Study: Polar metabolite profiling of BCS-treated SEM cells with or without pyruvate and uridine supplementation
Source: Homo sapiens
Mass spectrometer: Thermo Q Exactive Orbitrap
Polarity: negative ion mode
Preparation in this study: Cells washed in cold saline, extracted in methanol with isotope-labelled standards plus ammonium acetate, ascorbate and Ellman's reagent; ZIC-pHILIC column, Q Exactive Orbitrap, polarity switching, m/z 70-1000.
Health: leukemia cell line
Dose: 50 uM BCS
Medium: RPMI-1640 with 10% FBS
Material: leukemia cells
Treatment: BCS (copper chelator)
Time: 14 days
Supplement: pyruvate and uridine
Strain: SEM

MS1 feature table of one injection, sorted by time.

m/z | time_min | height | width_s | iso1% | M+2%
217.035 | 10.94 | 1.2e5 | 14 | - | -
116.035 | 10.94 | 1.2e5 | 149 | - | -
197.913 | 10.94 | 1.1e5 | 37 | - | -
445.005 | 10.94 | 9.6e4 | 6 | - | -
105.757 | 10.94 | 9.1e4 | 15 | - | -
242.176 | 10.94 | 8.7e4 | 7 | - | -
117.056 | 10.94 | 7.5e4 | 24 | - | -
306.051 | 10.94 | 7.1e4 | 6 | - | -
221.082 | 10.94 | 5.8e4 | 3 | - | -
213.113 | 10.94 | 5.8e4 | 12 | - | -
415.037 | 10.96 | 4.8e5 | 14 | 14 | -
534.969 | 10.96 | 1.2e5 | 9 | 20 | -
182.997 | 10.96 | 1.9e5 | 11 | - | -
457.995 | 10.96 | 1.3e5 | 12 | - | -
474.973 | 10.96 | 9.3e4 | 11 | - | -
125.097 | 10.96 | 6.0e4 | 18 | - | -
164.056 | 10.96 | 5.8e4 | 8 | - | -
535.035 | 10.96 | 5.8e4 | 9 | - | -
422.963 | 10.98 | 1.8e5 | 14 | 16 | -
422.946 | 10.98 | 6.5e4 | 11 | - | -
115.076 | 10.99 | 7.4e5 | 14 | - | -
332.062 | 10.99 | 4.1e5 | 18 | - | -
135.071 | 10.99 | 2.9e5 | 12 | - | -
438.981 | 10.99 | 1.6e5 | 6 | - | -
135.038 | 10.99 | 1.0e5 | 11 | - | -
424.055 | 10.99 | 7.7e4 | 27 | - | -
456.993 | 11.01 | 7.5e5 | 12 | - | -
99.009 | 11.01 | 6.0e5 | 5 | - | -
735.982 | 11.01 | 4.9e5 | 15 | - | -
422.992 | 11.01 | 2.4e5 | 11 | - | -
134.989 | 11.01 | 2.1e5 | 9 | - | -
795.055 | 11.01 | 1.3e5 | 12 | - | -
199.098 | 11.01 | 1.1e5 | 78 | - | -
135.045 | 11.01 | 1.0e5 | 12 | - | -
422.796 | 11.01 | 9.1e4 | 5 | - | -
751.964 | 11.01 | 7.8e4 | 8 | - | -
245.039 | 11.01 | 7.8e4 | 5 | - | -
423.260 | 11.01 | 6.7e4 | 9 | - | -
379.033 | 11.04 | 5.8e5 | 21 | 15 | -
407.028 | 11.04 | 4.7e5 | 38 | - | -
